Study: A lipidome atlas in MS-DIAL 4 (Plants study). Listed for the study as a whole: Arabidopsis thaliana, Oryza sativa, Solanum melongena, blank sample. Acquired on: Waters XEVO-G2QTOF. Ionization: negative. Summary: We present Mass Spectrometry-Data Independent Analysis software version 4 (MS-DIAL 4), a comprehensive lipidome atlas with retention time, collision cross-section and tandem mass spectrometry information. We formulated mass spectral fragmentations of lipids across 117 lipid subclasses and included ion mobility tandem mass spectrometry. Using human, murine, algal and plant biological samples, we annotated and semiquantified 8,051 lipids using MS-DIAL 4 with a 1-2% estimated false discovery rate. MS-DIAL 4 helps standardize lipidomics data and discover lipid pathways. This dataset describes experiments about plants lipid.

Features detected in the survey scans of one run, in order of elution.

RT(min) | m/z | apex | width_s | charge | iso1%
10.51 | 159.9764 | 5.8e2 | 3 | 1 | 15
10.51 | 142.8822 | 4.1e2 | 2 | - | -
10.51 | 255.8269 | 3.7e2 | 3 | - | -
10.51 | 938.5485 | 2.9e2 | 2 | - | -
10.51 | 144.9228 | 2.4e2 | 4 | - | -
10.52 | 127.0516 | 3.4e2 | 3 | - | -
10.52 | 148.0529 | 2.8e2 | 2 | - | -
10.52 | 177.8617 | 2.5e2 | 2 | - | -
10.52 | 106.0411 | 5.6e2 | 5 | - | -
10.53 | 146.9687 | 2.8e2 | 2 | - | -
10.53 | 159.8942 | 2.5e2 | 5 | - | -
10.54 | 951.5224 | 7.2e2 | 1 | - | -
10.54 | 672.4753 | 4.0e2 | 4 | - | -
10.55 | 696.4671 | 4.5e2 | 3 | - | -
10.56 | 320.7233 | 5.1e2 | 1 | - | -
10.56 | 122.0376 | 2.4e2 | 2 | - | -
10.56 | 134.0356 | 3.9e2 | 6 | - | -
10.56 | 119.9474 | 3.3e2 | 1 | - | -
10.57 | 146.9643 | 4.7e2 | 2 | - | -
10.57 | 324.7100 | 2.4e2 | 3 | - | -
10.58 | 951.5108 | 5.4e2 | 2 | 1 | 79
10.58 | 699.5072 | 3.2e2 | 2 | - | -
10.58 | 112.9968 | 3.1e2 | 2 | - | -
10.58 | 695.4765 | 6.7e2 | 2 | - | -
10.58 | 257.8215 | 5.8e2 | 4 | - | -
10.58 | 939.5384 | 4.7e2 | 2 | - | -
10.58 | 819.5387 | 4.5e2 | 2 | - | -
10.58 | 377.2766 | 3.7e2 | 1 | - | -
10.58 | 673.4785 | 4.0e2 | 2 | - | -
10.58 | 110.0362 | 3.0e2 | 2 | - | -
10.58 | 152.0498 | 2.5e2 | 2 | - | -
10.59 | 125.0340 | 2.6e2 | 1 | - | -
10.60 | 669.4593 | 5.9e2 | 7 | - | -
10.60 | 485.2878 | 3.5e2 | 3 | - | -
10.60 | 142.8860 | 2.7e2 | 3 | - | -
10.60 | 219.8487 | 2.5e2 | 4 | - | -
10.60 | 187.9423 | 5.0e2 | 8 | - | -
10.60 | 195.8119 | 3.5e2 | 3 | - | -
10.60 | 671.4711 | 7.0e2 | 5 | 1 | 47
10.61 | 134.8932 | 2.9e2 | 2 | - | -
10.61 | 160.8935 | 2.8e2 | 2 | - | -
10.62 | 951.5086 | 6.1e2 | 4 | - | -
10.62 | 112.9884 | 3.5e2 | 3 | - | -
10.62 | 150.0688 | 2.5e2 | 4 | - | -
10.63 | 127.0536 | 2.6e2 | 2 | - | -
10.63 | 939.5446 | 4.0e2 | 5 | - | -
10.63 | 485.2779 | 3.0e2 | 2 | - | -
10.63 | 101.9355 | 4.5e2 | 2 | - | -
10.63 | 110.0423 | 2.8e2 | 1 | - | -
10.63 | 119.9443 | 2.6e2 | 3 | - | -
10.64 | 377.2782 | 3.1e2 | 2 | - | -
10.64 | 219.8434 | 2.6e2 | 2 | - | -
10.64 | 137.0113 | 2.4e2 | 4 | - | -
10.65 | 146.9676 | 4.6e2 | 5 | - | -
10.65 | 101.9319 | 3.8e2 | 3 | - | -
10.65 | 120.0566 | 2.4e2 | 4 | - | -
10.65 | 693.4610 | 4.8e2 | 6 | - | -
10.65 | 320.7141 | 2.9e2 | 2 | - | -
10.66 | 695.4737 | 6.4e2 | 3 | - | -
10.66 | 669.4432 | 5.0e2 | 2 | - | -
10.66 | 819.5367 | 4.7e2 | 4 | - | -
10.66 | 377.2728 | 4.0e2 | 2 | - | -
10.66 | 125.0370 | 2.5e2 | 4 | - | -
10.66 | 697.4821 | 3.3e2 | 2 | - | -
10.67 | 322.7148 | 4.8e2 | 1 | - | -
10.67 | 221.8410 | 2.8e2 | 3 | - | -
10.67 | 698.4836 | 2.4e2 | 2 | - | -
10.68 | 231.9345 | 4.8e2 | 8 | - | -
10.68 | 162.8947 | 3.7e2 | 2 | - | -
10.68 | 146.9643 | 3.7e2 | 5 | - | -
10.68 | 197.8115 | 3.3e2 | 2 | - | -
10.68 | 136.0517 | 4.3e2 | 5 | - | -
10.69 | 150.0682 | 3.4e2 | 2 | - | -
10.69 | 226.8988 | 5.5e2 | 2 | - | -
10.69 | 219.8473 | 3.1e2 | 4 | - | -
10.69 | 130.9908 | 2.4e2 | 2 | - | -
10.69 | 669.4539 | 6.5e2 | 7 | 1 | 64
10.70 | 182.8671 | 3.6e2 | 2 | - | -
10.70 | 951.5190 | 2.8e2 | 4 | - | -
10.70 | 397.1171 | 3.7e2 | 2 | - | -
10.70 | 485.2878 | 3.7e2 | 2 | - | -
10.70 | 142.8804 | 3.3e2 | 4 | - | -
10.70 | 144.9202 | 2.6e2 | 2 | - | -
10.71 | 671.4757 | 7.3e2 | 2 | 1 | 63
10.71 | 938.5411 | 7.0e2 | 4 | - | -
10.71 | 694.4614 | 3.3e2 | 2 | - | -
10.72 | 255.8229 | 4.1e2 | 1 | - | -
10.72 | 110.0349 | 2.8e2 | 3 | - | -
10.72 | 127.0502 | 2.8e2 | 5 | - | -
10.73 | 144.9260 | 2.5e2 | 4 | - | -
10.73 | 187.9462 | 3.0e2 | 3 | - | -
10.73 | 224.8965 | 2.6e2 | 3 | - | -
10.74 | 124.0519 | 6.7e2 | 4 | - | -
10.74 | 123.0567 | 4.6e2 | 2 | - | -
10.74 | 245.9512 | 3.4e2 | 2 | - | -
10.74 | 120.0561 | 2.7e2 | 2 | - | -
10.74 | 160.8948 | 4.0e2 | 1 | - | -
10.74 | 159.9789 | 3.3e2 | 3 | - | -
10.74 | 187.9399 | 3.3e2 | 2 | - | -
10.74 | 204.9402 | 2.5e2 | 1 | - | -
